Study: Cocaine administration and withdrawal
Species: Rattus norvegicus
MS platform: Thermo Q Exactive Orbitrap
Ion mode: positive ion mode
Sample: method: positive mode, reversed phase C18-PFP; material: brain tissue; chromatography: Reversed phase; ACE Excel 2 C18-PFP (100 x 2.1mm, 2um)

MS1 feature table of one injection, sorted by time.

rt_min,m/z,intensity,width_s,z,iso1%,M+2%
2.78,569.6,4.0e4,4,-,-,-
2.79,178.1,1.7e5,2,1,21,-
2.79,963.4,7.3e4,5,-,-,-
2.79,602.3,5.8e4,3,-,-,-
2.79,712.5,5.8e4,3,-,-,-
2.79,684.7,5.4e4,5,-,-,-
2.79,831.5,5.2e4,2,1,80,-
2.79,776.7,5.0e4,3,-,-,-
2.79,556.2,4.4e4,4,-,-,-
2.79,528.5,4.4e4,7,-,-,-
2.79,926.2,4.2e4,5,-,-,-
2.79,835.7,4.1e4,4,-,-,-
2.80,751.1,1.3e5,4,1,53,-
2.80,664.9,8.9e4,2,-,-,-
2.80,684.2,8.0e4,3,-,-,-
2.80,768.3,6.9e4,3,-,-,-
2.80,683.3,6.2e4,4,-,-,-
2.80,843.6,5.5e4,4,-,-,-
2.80,896.7,5.1e4,6,-,-,-
2.80,906.1,4.9e4,6,-,-,-
2.80,762.9,4.8e4,3,-,-,-
2.80,765.0,4.8e4,9,-,-,-
2.80,607.7,4.5e4,5,-,-,-
2.80,929.5,4.2e4,2,-,-,-
2.80,921.6,4.2e4,3,-,-,-
2.80,807.4,4.1e4,3,-,-,-
2.80,619.8,1.4e5,2,-,-,-
2.80,845.8,1.3e5,3,-,-,-
2.80,302.0,1.3e5,2,-,-,-
2.80,725.2,1.2e5,3,1,40,-
2.80,819.0,1.1e5,2,-,-,-
2.80,491.6,1.0e5,2,-,-,-
2.80,985.7,9.8e4,2,1,72,-
2.80,394.4,8.6e4,3,-,-,-
2.80,451.1,8.3e4,3,-,-,-
2.80,693.4,7.7e4,4,-,-,-
2.80,371.2,7.7e4,2,-,-,-
2.80,435.4,7.1e4,4,-,-,-
2.80,898.0,7.0e4,3,-,-,-
2.80,301.3,6.7e4,4,-,-,-
2.80,773.1,6.4e4,2,-,-,-
2.80,573.6,6.2e4,3,-,-,-
2.80,488.2,6.1e4,2,-,-,-
2.80,212.1,5.9e4,2,-,-,-
2.80,543.7,5.6e4,2,-,-,-
2.80,771.5,5.2e4,4,-,-,-
2.80,545.0,5.1e4,4,-,-,-
2.80,513.4,5.1e4,3,-,-,-
2.80,783.3,5.0e4,7,-,-,-
2.80,855.5,4.9e4,3,-,-,-
2.80,520.9,4.7e4,4,-,-,-
2.80,737.6,4.6e4,3,1,74,-
2.80,213.1,4.4e4,6,-,-,-
2.80,562.3,4.3e4,4,-,-,-
2.80,623.4,4.1e4,5,1,62,-
2.80,851.0,4.0e4,4,-,-,-
2.81,393.7,1.5e5,2,-,-,-
2.81,522.0,1.1e5,4,-,-,-
2.81,750.3,1.1e5,3,-,-,-
2.81,982.8,1.1e5,5,-,-,-
2.81,819.5,8.3e4,2,1,71,-
2.81,872.9,8.2e4,2,1,42,-
2.81,749.8,8.2e4,3,-,-,-
2.81,549.5,7.5e4,4,-,-,-
2.81,869.0,6.6e4,3,-,-,-
2.81,610.5,6.3e4,5,-,-,-
2.81,493.8,6.2e4,2,-,-,-
2.81,728.0,5.3e4,5,-,-,-
2.81,817.6,5.0e4,3,-,-,-
2.81,956.6,4.8e4,3,-,-,-
2.81,669.0,4.8e4,4,-,-,-
2.81,810.4,4.6e4,4,-,-,-
2.81,402.2,4.2e4,2,-,-,-
2.82,718.8,1.2e5,3,-,-,-
2.82,719.7,1.1e5,2,-,-,-
2.82,542.4,8.9e4,2,-,-,-
2.82,574.5,8.1e4,3,-,-,-
2.82,836.1,8.0e4,3,-,-,-
2.82,649.5,7.9e4,5,-,-,-
2.82,665.3,7.8e4,4,-,-,-
2.82,876.8,7.6e4,2,-,-,-
2.82,831.0,6.7e4,4,-,-,-
2.82,869.9,6.6e4,4,-,-,-
2.82,727.4,6.6e4,4,-,-,-
2.82,546.0,6.0e4,3,-,-,-
2.82,664.4,5.7e4,4,-,-,-
2.82,615.1,5.6e4,4,-,-,-
2.82,817.0,5.6e4,4,-,-,-
2.82,591.6,5.4e4,2,-,-,-
2.82,711.1,5.1e4,4,-,-,-
2.82,997.6,4.9e4,5,-,-,-
2.82,257.2,4.6e4,3,-,-,-
2.82,599.7,1.5e5,3,-,-,-
2.82,605.5,1.4e5,6,-,-,-
2.82,719.3,1.1e5,2,1,28,-
2.82,898.5,1.1e5,2,-,-,-
2.82,673.0,1.0e5,3,-,-,-
2.82,982.5,9.5e4,6,1,69,-
2.82,698.7,6.2e4,4,-,-,-
2.82,736.5,6.1e4,3,-,-,-
2.82,879.8,5.5e4,3,-,-,-
2.82,514.3,5.3e4,2,-,-,-
2.82,627.0,4.9e4,3,-,-,-
2.82,938.6,4.6e4,5,-,-,-
2.82,833.6,4.6e4,4,-,-,-
2.82,791.2,4.6e4,3,-,-,-
2.82,515.0,4.3e4,6,-,-,-
2.82,499.5,4.3e4,5,-,-,-
2.82,455.0,4.3e4,4,-,-,-
2.82,670.0,4.2e4,2,-,-,-
2.82,667.3,4.1e4,2,-,-,-
2.83,271.2,1.6e5,2,1,22,-
2.83,596.9,1.6e5,2,1,24,-
2.83,733.4,1.6e5,3,-,-,-
2.83,526.2,1.1e5,6,-,-,-
2.83,454.3,1.0e5,4,-,-,-
2.83,950.3,8.8e4,2,-,-,-
2.83,426.3,8.5e4,4,-,-,-
2.83,440.5,8.3e4,3,-,-,-
2.83,610.1,8.3e4,4,-,-,-
2.83,677.2,8.0e4,2,-,-,-
2.83,852.6,6.7e4,2,-,-,-
2.83,746.6,6.7e4,5,-,-,-
2.83,981.4,6.3e4,2,-,-,-
2.83,987.7,5.9e4,3,-,-,-
2.83,897.4,5.4e4,2,-,-,-
2.83,980.1,4.6e4,6,-,-,-
2.83,977.5,4.3e4,3,-,-,-
2.83,237.2,4.3e4,2,-,-,-
2.84,408.1,8.5e4,2,-,-,-
2.84,769.2,6.4e4,3,-,-,-
2.84,568.4,4.7e4,7,-,-,-
2.84,605.9,1.1e5,4,-,-,-
2.84,717.8,9.1e4,6,-,-,-
2.84,907.2,7.6e4,6,-,-,-
2.84,267.1,7.4e4,2,-,-,-
2.84,682.1,7.3e4,5,-,-,-
2.84,751.5,5.3e4,4,-,-,-
2.84,276.2,5.1e4,2,-,-,-
2.84,729.7,4.9e4,4,-,-,-
2.84,475.4,4.7e4,4,-,-,-
2.84,735.8,4.0e4,10,-,-,-
2.85,399.3,1.0e5,2,-,-,-
2.85,527.1,7.5e4,4,-,-,-
2.85,770.7,6.1e4,3,-,-,-
2.85,955.0,5.9e4,4,-,-,-
2.85,806.1,5.6e4,7,-,-,-
2.85,853.0,5.6e4,4,-,-,-
2.85,716.9,5.2e4,4,-,-,-
2.85,933.4,5.0e4,4,-,-,-
2.85,476.0,4.7e4,3,-,-,-
2.86,508.2,1.2e5,4,-,-,-
2.86,774.8,1.2e5,2,-,-,-
2.86,701.6,9.0e4,6,-,-,-
2.86,538.2,8.2e4,5,-,-,-
2.86,571.3,7.2e4,6,1,51,-
2.86,846.3,1.5e5,3,-,-,-
2.86,728.7,1.4e5,3,-,-,-
2.86,526.8,1.1e5,4,-,-,-
2.86,860.7,1.1e5,3,-,-,-
2.86,890.1,9.2e4,3,1,58,-
2.86,509.2,7.3e4,4,-,-,-
2.86,651.7,7.3e4,2,-,-,-
2.86,735.2,7.2e4,3,-,-,-
2.86,854.0,6.3e4,4,-,-,-
2.86,804.3,5.7e4,6,-,-,-
2.86,936.9,5.4e4,4,-,-,-
2.86,606.7,5.3e4,7,-,-,-
2.86,656.6,5.3e4,5,-,-,-
2.86,865.8,4.5e4,2,-,-,-
2.87,602.1,1.4e5,2,-,-,-
2.87,595.2,1.0e5,3,-,-,-
2.87,903.6,9.9e4,3,-,-,-
2.87,437.7,6.9e4,3,-,-,-
2.87,792.7,6.7e4,2,-,-,-
2.87,397.2,6.4e4,4,-,-,-
2.87,622.0,6.3e4,4,-,-,-
2.87,678.0,5.6e4,3,-,-,-
2.87,314.2,5.2e4,2,-,-,-
2.87,562.3,5.0e4,3,-,-,-
2.87,963.2,4.9e4,3,-,-,-
2.87,696.9,4.7e4,3,-,-,-
2.87,673.8,4.0e4,4,-,-,-
2.87,720.9,4.0e4,2,-,-,-
2.88,628.5,1.2e5,2,-,-,-
2.88,456.7,9.6e4,2,-,-,-
2.88,643.1,7.9e4,3,-,-,-
2.88,895.2,5.6e4,3,-,-,-
2.88,941.9,5.4e4,3,-,-,-
2.88,547.4,5.3e4,4,-,-,-
2.88,714.7,5.2e4,4,-,-,-
2.88,843.7,4.6e4,4,-,-,-
2.88,915.0,4.5e4,3,-,-,-
2.88,901.0,4.1e4,3,-,-,-
2.88,628.1,1.2e5,2,-,-,-
2.88,505.9,1.0e5,5,-,-,-
2.88,784.0,8.4e4,2,1,47,-
2.88,401.8,7.5e4,4,-,-,-
2.88,822.1,7.0e4,2,-,-,-
2.88,534.9,6.3e4,5,-,-,-
